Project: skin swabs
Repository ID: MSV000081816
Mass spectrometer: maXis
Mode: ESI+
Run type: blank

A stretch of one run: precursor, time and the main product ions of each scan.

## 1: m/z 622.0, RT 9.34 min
# MZ	RA [%]
167.9	13
226.0	13
227.9	12
245.1	17
250.9	13
270.9	12
309.9	27
366.9	11
393.9	11
468.0	11
476.0	16
540.0	22
565.1	13
602.0	14
619.3	13
619.4	11
621.9	15
622.0	100

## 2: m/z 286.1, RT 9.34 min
# MZ	RA [%]
186.1	12
228.1	100
229.1	16
267.1	9
267.2	15
284.3	12

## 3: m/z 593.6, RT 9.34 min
# MZ	RA [%]
118.1	5
139.2	6
207.0	5
229.4	5
264.3	10
267.0	6
309.3	8
309.3	32
310.3	100
310.4	8
311.3	34
327.3	5
327.3	12
335.2	5
507.2	5
575.6	10
593.4	7
593.6	40

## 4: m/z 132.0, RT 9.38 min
# MZ	RA [%]
104.0	25
122.0	100
132.0	43

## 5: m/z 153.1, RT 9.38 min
# MZ	RA [%]
153.1	12
153.1	100

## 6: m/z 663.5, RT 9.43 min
# MZ	RA [%]
117.1	6
228.1	12
327.1	16
328.1	7
383.1	31
384.1	17
439.2	57
440.2	17
495.3	72
496.3	16
497.3	8
551.3	48
552.3	20
553.3	9
607.4	36
608.4	10
663.5	100
663.6	6

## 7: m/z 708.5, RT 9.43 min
# MZ	RA [%]
245.1	17
383.1	42
384.1	32
439.2	33
440.2	16
495.3	97
496.3	40
551.3	53
552.3	19
607.4	44
608.4	31
663.4	87
664.5	45
669.4	37
687.5	24
708.5	100
708.6	17
708.6	22

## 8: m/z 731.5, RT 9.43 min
# MZ	RA [%]
87.0	31
97.0	24
183.1	25
228.1	47
291.2	19
313.2	24
347.3	17
383.1	21
412.3	23
495.3	32
559.5	18
664.4	23
686.4	24
687.4	87
688.4	43
728.5	42
731.5	100
731.6	20

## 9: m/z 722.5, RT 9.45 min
# MZ	RA [%]
228.1	6
327.1	15
383.1	34
384.1	7
439.2	55
440.2	17
495.3	69
496.2	21
551.3	44
552.3	22
607.4	51
608.4	18
663.4	100
664.3	13
664.4	34
665.4	15
685.3	8
685.4	22

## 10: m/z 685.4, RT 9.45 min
# MZ	RA [%]
75.2	2
169.1	3
228.1	7
229.1	3
254.8	4
347.3	2
356.1	3
440.2	2
453.2	2
477.3	3
612.4	3
629.5	3
629.6	2
664.5	2
665.5	3
683.5	3
685.4	100
685.5	4

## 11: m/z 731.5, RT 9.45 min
# MZ	RA [%]
117.1	50
180.1	36
325.1	29
350.0	24
359.1	24
383.1	30
439.2	24
495.3	23
647.3	37
664.4	27
685.4	28
686.4	22
687.4	100
699.7	23
726.5	27
728.0	40
728.5	40
731.5	69

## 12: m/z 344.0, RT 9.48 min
# MZ	RA [%]
226.6	5
228.1	100
285.2	19
322.4	6
344.2	11
344.3	13
